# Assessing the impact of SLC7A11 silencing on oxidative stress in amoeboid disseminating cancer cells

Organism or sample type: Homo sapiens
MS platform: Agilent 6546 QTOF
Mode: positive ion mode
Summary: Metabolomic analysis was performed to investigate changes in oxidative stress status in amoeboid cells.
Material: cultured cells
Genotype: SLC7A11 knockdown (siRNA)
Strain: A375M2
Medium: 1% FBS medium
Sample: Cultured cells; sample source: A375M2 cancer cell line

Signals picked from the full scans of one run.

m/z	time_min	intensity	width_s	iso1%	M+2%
1022.034	12.44	9.4e3	14	-	-
1162.025	12.44	9.3e3	19	-	-
1459.749	12.44	9.2e3	5	-	-
1165.022	12.44	9.0e3	16	-	-
1488.455	12.44	8.9e3	9	-	-
1277.858	12.44	8.9e3	10	-	-
1143.024	12.44	8.8e3	10	146	-
1490.601	12.44	7.9e3	13	-	-
1321.526	12.44	7.9e3	14	149	-
1066.111	12.44	7.4e3	7	-	-
1040.030	12.46	2.1e4	10	-	-
226.250	12.46	1.9e4	4	-	-
1158.027	12.46	1.7e4	12	-	-
1140.582	12.46	1.7e4	11	-	-
1304.895	12.46	1.7e4	13	-	-
1159.798	12.46	1.7e4	11	-	-
1158.142	12.46	1.6e4	14	-	-
1136.699	12.46	1.6e4	12	-	-
1485.338	12.46	1.6e4	8	-	-
945.573	12.46	1.5e4	10	-	-
1485.626	12.46	1.4e4	11	-	-
1044.126	12.46	1.3e4	15	102	-
947.657	12.46	1.3e4	10	-	-
1042.625	12.46	1.3e4	16	-	-
1155.138	12.46	1.3e4	12	270	-
947.568	12.46	1.3e4	12	-	-
1026.431	12.46	1.2e4	13	-	-
1299.408	12.46	1.2e4	13	146	-
1140.149	12.46	1.1e4	18	89	-
1160.480	12.46	1.1e4	16	-	-
1046.418	12.46	1.0e4	8	-	-
1158.484	12.46	1.0e4	7	-	-
1160.036	12.46	9.9e3	19	149	-
1177.471	12.46	9.8e3	17	-	-
949.296	12.46	9.7e3	15	-	-
947.583	12.46	9.7e3	5	-	-
1304.271	12.46	9.2e3	14	133	-
1059.920	12.46	8.9e3	13	-	-
1491.034	12.46	8.6e3	14	-	-
1162.910	12.46	8.5e3	6	-	-
1174.921	12.46	7.8e3	10	171	-
1286.025	12.46	7.5e3	8	-	-
945.386	12.47	1.2e4	11	-	-
1044.427	12.47	1.2e4	14	-	-
1302.663	12.47	1.2e4	15	-	-
1304.531	12.47	1.1e4	13	-	-
933.294	12.47	1.1e4	13	-	-
1164.576	12.47	9.8e3	10	-	-
1302.542	12.47	9.5e3	15	-	-
1022.021	12.47	9.0e3	8	-	-
1162.475	12.47	8.1e3	8	112	-
1321.640	12.47	8.0e3	8	-	-
1140.593	12.49	1.5e4	13	-	-
1141.138	12.49	1.1e4	12	-	-
1026.335	12.49	1.1e4	9	-	-
1043.723	12.49	1.1e4	15	-	-
1040.533	12.49	9.0e3	15	-	-
1305.647	12.49	8.4e3	9	-	-
1282.787	12.49	7.9e3	14	-	-
1177.584	12.49	7.8e3	9	-	-
1046.624	12.49	7.2e3	11	-	-
1040.239	12.51	1.3e4	14	-	-
1460.906	12.51	7.9e3	12	-	-
1155.716	12.52	1.3e4	15	-	-
1460.199	12.52	1.3e4	10	-	-
1026.734	12.52	1.2e4	11	-	-
1138.155	12.52	9.4e3	17	119	-
1156.045	12.52	9.2e3	5	-	-
1138.386	12.52	8.7e3	9	-	-
933.386	12.52	8.3e3	9	-	-
1485.753	12.52	8.1e3	11	-	-
1149.587	12.52	7.0e3	23	-	-
1157.702	12.52	6.5e3	10	165	-
1278.544	12.54	1.1e4	10	-	-
1140.134	12.54	1.0e4	12	-	-
1283.154	12.54	8.0e3	9	-	-
931.299	12.54	6.4e3	5	-	-
1305.278	12.54	6.4e3	10	-	-
1149.811	12.56	1.3e4	18	-	-
1293.664	12.56	1.1e4	22	-	-
1140.482	12.56	8.6e3	8	-	-
1293.421	12.56	8.3e3	25	-	-
1300.300	12.56	7.7e3	15	-	-
1162.248	12.56	7.1e3	8	-	-
1035.335	12.56	6.6e3	11	-	-
1135.712	12.57	1.2e4	24	-	-
1024.945	12.57	1.1e4	11	-	-
1278.433	12.57	8.9e3	9	-	-
1157.927	12.57	7.6e3	11	-	-
1150.247	12.57	7.5e3	9	-	-
1037.131	12.57	6.3e3	10	-	-
1057.724	12.57	6.1e3	5	-	-
1315.668	12.57	6.0e3	8	-	-
1278.185	12.59	1.2e4	23	-	-
1138.702	12.59	1.2e4	16	-	-
1149.928	12.59	1.2e4	18	-	-
1034.935	12.59	1.1e4	20	-	-
1035.137	12.59	9.5e3	16	-	-
1282.659	12.59	7.9e3	13	-	-
1042.433	12.59	7.7e3	10	-	-
1139.022	12.59	5.3e3	8	-	-
1022.849	12.61	1.1e4	6	-	-
1293.404	12.61	1.1e4	10	-	-
1035.031	12.61	9.1e3	23	-	-
1035.044	12.61	8.5e3	18	-	-
1280.923	12.61	8.1e3	19	-	-
941.121	12.61	6.3e3	5	-	-
947.670	12.61	6.1e3	8	-	-
632.780	12.61	5.2e3	9	-	-
929.853	12.62	1.2e4	7	-	-
1299.785	12.62	1.2e4	12	-	-
1150.143	12.62	1.0e4	21	-	-
1150.029	12.62	9.0e3	11	-	-
1293.282	12.62	8.9e3	8	87	-
1293.537	12.62	8.7e3	13	-	-
1169.475	12.62	8.3e3	13	-	-
311.099	12.62	7.8e3	4	-	-
1149.700	12.62	7.8e3	29	151	-
1034.843	12.62	7.0e3	15	-	-
1022.142	12.62	6.7e3	7	-	-
940.939	12.62	6.4e3	9	-	-
1478.194	12.62	6.0e3	6	-	-
1025.231	12.62	5.4e3	7	-	-
1140.260	12.62	5.3e3	5	-	-
1149.823	12.64	1.1e4	29	-	-
1293.549	12.64	1.1e4	21	-	-
1299.668	12.64	9.3e3	17	-	-
1150.154	12.64	8.3e3	22	-	-
1293.165	12.64	7.2e3	21	157	-
1277.431	12.64	6.0e3	8	-	-
1039.834	12.64	5.8e3	5	-	-
933.297	12.64	5.7e3	8	-	-
1150.267	12.66	6.7e3	24	-	-
1315.545	12.66	5.8e3	8	-	-
1149.712	12.67	9.0e3	22	-	-
1293.295	12.67	8.3e3	27	93	-
1155.373	12.67	7.0e3	15	-	-
588.817	12.67	6.7e3	65	-	-
1035.438	12.67	5.4e3	6	-	-
1135.826	12.69	1.3e4	17	-	-
1150.374	12.69	7.7e3	29	-	-
1169.371	12.69	6.2e3	19	-	-
325.112	12.71	1.1e4	10	-	-
1022.744	12.71	9.8e3	7	-	-
1149.601	12.71	6.9e3	6	-	-
1293.434	12.71	6.9e3	11	-	-
374.901	12.71	6.7e3	152	-	-
1320.522	12.71	6.2e3	8	-	-
1318.395	12.71	5.6e3	7	-	-
1136.463	12.72	9.5e3	7	-	-
1150.051	12.72	9.1e3	17	-	-
1076.879	12.72	8.6e3	6	-	-
1186.571	12.72	8.5e3	11	-	-
1160.461	12.72	8.3e3	10	-	-
1078.878	12.72	8.0e3	4	-	-
1184.470	12.72	7.9e3	6	-	-
1184.565	12.72	7.4e3	9	-	-
1188.453	12.72	6.9e3	5	90	-
1192.446	12.72	6.8e3	6	86	-
1138.607	12.72	6.7e3	12	-	-
1084.684	12.72	6.6e3	9	-	-
1193.365	12.72	6.6e3	7	-	-
1184.247	12.72	6.5e3	9	-	-
1079.147	12.72	6.2e3	7	-	-
1212.543	12.72	5.7e3	7	-	-
1169.264	12.72	5.6e3	7	-	-
1195.150	12.72	5.6e3	4	-	-
1190.547	12.72	5.2e3	6	-	-
1186.460	12.74	9.2e3	6	-	-
1191.258	12.74	8.8e3	6	-	-
1080.784	12.74	8.3e3	4	-	-
1188.752	12.74	8.1e3	11	78	-
1186.366	12.74	7.9e3	5	81	-
1082.870	12.74	7.8e3	4	-	-
1076.598	12.74	7.3e3	7	-	-
1184.162	12.74	7.3e3	5	-	-
1082.596	12.74	7.3e3	10	-	-
1080.681	12.74	7.2e3	7	-	-
1191.144	12.74	7.2e3	5	-	-
1080.421	12.74	6.9e3	10	-	-
1190.741	12.74	6.6e3	5	-	-
1086.496	12.74	6.3e3	5	-	-
1082.321	12.74	6.2e3	4	-	-
1460.610	12.74	6.2e3	6	-	-
1140.030	12.74	5.9e3	11	-	-
1210.452	12.74	5.7e3	5	-	-
1084.599	12.74	5.5e3	4	-	-
1083.052	12.74	5.3e3	7	-	-
987.305	12.74	5.2e3	6	-	-
1193.158	12.74	5.2e3	6	-	-
1082.687	12.76	1.1e4	6	-	-
1076.784	12.76	8.9e3	6	-	-
1191.167	12.76	8.3e3	5	-	-
1189.062	12.76	8.3e3	6	-	-
1078.693	12.76	8.1e3	5	-	-
1190.859	12.76	7.9e3	5	-	-
1186.760	12.76	7.7e3	7	-	-
1082.963	12.76	7.3e3	5	-	-
1190.458	12.76	7.1e3	7	120	-
1086.604	12.76	6.6e3	8	-	-
1155.707	12.76	6.1e3	21	-	-
1082.502	12.76	5.6e3	6	-	-
1022.924	12.76	5.4e3	15	-	-
1158.125	12.76	5.3e3	12	-	-
351.094	12.77	2.6e4	6	-	-
1136.180	12.77	6.0e3	11	-	-
1277.409	12.77	5.8e3	30	224	-
931.667	12.79	5.2e3	6	-	-
328.159	12.81	1.9e4	5	-	-
306.177	12.81	1.7e4	5	-	-
257.123	12.81	1.3e4	4	-	-
1278.047	12.81	1.0e4	22	-	-
929.589	12.81	6.8e3	6	-	-
1022.135	12.81	6.0e3	8	-	-
1136.155	12.82	1.1e4	17	-	-
1024.633	12.82	8.5e3	20	-	-
280.133	12.82	7.5e3	4	-	-
1299.796	12.82	6.5e3	7	-	-
296.156	12.84	1.2e4	6	-	-
1155.587	12.84	9.2e3	21	-	-
318.138	12.84	9.2e3	4	-	-
1300.031	12.84	6.0e3	17	-	-
1278.067	12.84	5.6e3	15	-	-
1278.292	12.86	8.2e3	10	-	-
1149.918	12.86	6.0e3	7	-	-
283.112	12.86	5.7e3	6	-	-
1035.134	12.86	5.2e3	5	-	-
1022.545	12.87	1.0e4	19	-	-
1460.049	12.87	5.8e3	6	-	-
1138.256	12.89	6.0e3	7	-	-
1319.833	12.89	5.3e3	4	-	-
1069.410	12.91	1.3e4	6	64	-
1222.342	12.91	1.0e4	10	-	-
1069.778	12.91	9.2e3	7	-	-
1022.330	12.91	7.3e3	19	-	-
1425.879	12.91	6.8e3	7	-	-
566.840	12.91	6.3e3	120	-	-
1425.546	12.91	5.8e3	7	127	-
1221.764	12.91	5.8e3	5	-	-
1073.899	12.91	5.6e3	6	-	-
1222.185	12.92	2.0e4	7	-	-
1222.324	12.92	2.0e4	7	-	-
1222.468	12.92	1.9e4	6	-	-
1222.039	12.92	1.5e4	6	-	-
1069.663	12.92	1.2e4	7	-	-
1069.532	12.92	1.2e4	8	-	-
1221.901	12.92	1.0e4	7	63	-
1425.705	12.92	7.8e3	5	-	-
1222.739	12.92	7.5e3	7	-	-
1247.457	12.92	6.9e3	6	-	-
1225.319	12.92	6.4e3	4	-	-
1069.282	12.92	6.2e3	9	169	-
1135.790	12.92	6.1e3	13	-	-
1136.486	12.92	6.0e3	10	-	-
1426.212	12.92	5.9e3	8	-	-
1425.380	12.92	5.7e3	5	147	-
1171.438	12.92	5.5e3	8	-	-
1222.615	12.94	1.0e4	9	-	-
1221.883	12.94	1.0e4	8	-	-
1070.039	12.94	6.7e3	8	-	-
1069.925	12.94	6.3e3	8	-	-
1247.605	12.94	5.8e3	6	-	-
396.882	12.94	5.2e3	9	-	-
126.053	12.94	5.2e3	36	-	-
1222.760	12.96	8.0e3	10	-	-
1277.925	12.96	7.6e3	45	-	-
1222.636	12.96	5.3e3	8	-	-
252.154	12.97	7.5e3	4	-	-
1135.939	12.97	6.2e3	8	-	-
456.825	12.99	5.9e3	12	-	-
1070.048	12.99	5.2e3	6	-	-
1460.033	13.01	6.0e3	8	-	-
475.319	13.01	5.7e3	56	-	-
283.111	13.01	5.6e3	4	-	-
1024.733	13.02	5.6e3	12	-	-
523.173	13.06	7.6e3	7	-	-
287.302	13.07	1.6e4	5	-	-
147.078	13.09	1.9e4	5	-	-
356.359	13.09	9.8e3	6	-	-
1155.465	13.12	6.4e3	21	-	-
346.255	13.17	1.5e4	5	-	-
1277.781	13.17	6.8e3	31	-	-
389.246	13.19	1.6e4	14	27	-
313.195	13.19	1.1e4	4	-	-
1022.442	13.21	5.2e3	38	-	-
1022.646	13.22	5.6e3	14	-	-
654.764	13.22	5.3e3	127	-	-
180.928	13.24	1.3e4	176	-	-
1136.164	13.24	6.6e3	21	-	-
118.927	13.24	5.3e3	146	-	-
301.112	13.26	1.4e4	5	-	-
386.370	13.27	1.2e4	6	-	-
1136.046	13.29	5.5e3	27	-	-
372.149	13.31	9.3e3	10	-	-
1278.173	13.31	6.3e3	18	-	-
1022.238	13.32	5.7e3	12	-	-
632.782	13.34	5.9e3	59	-	-
221.187	13.36	7.8e3	10	-	-
338.154	13.37	1.6e4	5	-	-
353.312	13.37	1.5e4	6	-	-
1022.725	13.37	6.2e3	24	-	-
354.316	13.39	5.8e3	4	-	-
289.119	13.41	1.8e4	6	-	-
198.938	13.42	1.5e4	184	-	-
272.104	13.42	1.1e4	5	-	-
226.251	13.44	1.5e4	6	-	-
290.115	13.44	1.3e4	6	-	-
240.266	13.46	1.2e4	6	-	-
344.133	13.47	1.2e4	4	-	-
340.317	13.47	8.0e3	8	-	-
379.324	13.47	6.7e3	9	-	-
610.800	13.47	5.9e3	104	-	-
126.935	13.47	5.8e3	79	-	-
190.084	13.49	1.9e4	5	-	-
306.178	13.49	1.8e4	6	-	-
633.330	13.49	1.7e4	4	-	-
296.291	13.49	9.3e3	6	-	-
339.333	13.49	8.6e3	8	-	-
315.174	13.51	8.2e3	11	-	-
1022.538	13.51	5.3e3	29	-	-
440.857	13.52	5.8e3	243	-	-
261.127	13.52	5.4e3	24	-	-
160.041	13.56	1.9e4	5	-	-
114.036	13.56	7.7e3	4	-	-
198.051	13.56	5.7e3	5	-	-
176.068	13.57	1.4e4	5	-	-
301.317	13.57	8.3e3	8	-	-
387.148	13.57	5.5e3	4	-	-
158.967	13.59	5.2e3	39	-	-
485.165	13.61	2.5e4	6	26	-
507.146	13.61	9.4e3	5	-	-
375.166	13.62	8.3e3	5	-	-
396.895	13.62	5.4e3	49	-	-
320.156	13.64	8.4e3	4	-	-
493.010	13.64	7.0e3	4	-	-
398.128	13.67	1.5e4	6	-	-
239.965	13.67	6.8e3	182	-	-
282.890	13.69	6.3e3	179	-	-
588.826	13.69	5.9e3	5	-	-
483.422	13.69	5.8e3	5	-	-
311.266	13.72	8.0e3	4	-	-
461.267	13.72	7.4e3	18	-	-
285.323	13.74	6.5e3	6	-	-
456.823	13.76	8.3e3	220	-	-
254.113	13.76	6.3e3	4	-	-
547.304	13.76	5.2e3	8	-	-
136.930	13.81	6.2e3	162	-	-
226.177	13.82	7.1e3	5	-	-
140.948	13.84	7.0e3	145	-	-
198.183	13.84	6.2e3	4	-	-
117.930	13.86	9.2e3	131	-	-
326.865	13.89	5.6e3	85	-	-
471.215	13.92	2.4e4	12	30	-
424.107	13.92	1.1e4	6	-	-
471.178	13.94	1.5e4	5	-	-
1208.732	13.94	1.3e4	9	-	-
1208.578	13.94	1.3e4	6	-	-
1208.883	13.94	1.2e4	8	-	-
1209.017	13.94	1.1e4	6	-	-
1208.441	13.94	1.1e4	7	42	-
1409.846	13.94	7.8e3	8	-	-
1208.598	13.94	7.5e3	8	-	-
1214.016	13.94	6.7e3	5	-	-
1211.730	13.94	6.4e3	10	-	-
1410.032	13.94	6.2e3	10	87	-
1212.011	13.94	5.8e3	9	-	-
1211.875	13.94	5.8e3	8	-	-
396.890	13.94	5.5e3	29	-	-
1208.588	13.96	1.4e4	5	-	-
1208.871	13.96	1.2e4	7	-	-
1208.453	13.96	8.0e3	9	55	-
1208.301	13.96	8.0e3	7	82	-
1409.685	13.96	6.8e3	7	161	-
1212.025	13.96	6.2e3	8	-	-
1214.003	13.96	6.0e3	5	-	-
1209.166	13.96	6.0e3	12	-	-
1057.643	13.96	5.3e3	8	-	-
341.153	13.97	6.4e3	15	-	-
298.867	13.99	1.2e4	212	-	-
420.206	14.01	1.1e4	7	42	-
258.880	14.01	8.8e3	239	-	-
118.946	14.04	5.2e3	130	-	-
186.220	14.06	1.5e4	6	-	-
263.122	14.07	9.7e3	8	-	-
218.887	14.07	8.1e3	205	-	-
588.820	14.07	6.0e3	125	-	-
196.915	14.09	8.7e3	19	-	-
450.806	14.09	8.1e3	179	-	-
447.288	14.14	1.7e4	15	30	-
609.347	14.19	5.6e3	14	-	-
202.214	14.21	7.6e3	5	-	-
200.235	14.21	7.3e3	4	-	-
289.137	14.22	5.3e3	11	-	-
235.203	14.24	6.3e3	12	-	-
424.107	14.31	1.8e4	6	23	-
434.841	14.31	1.1e4	227	-	-
453.376	14.32	2.5e4	5	30	-
536.278	14.32	2.5e4	6	37	-
514.296	14.32	1.5e4	5	39	-
196.915	14.34	7.9e3	78	-	-
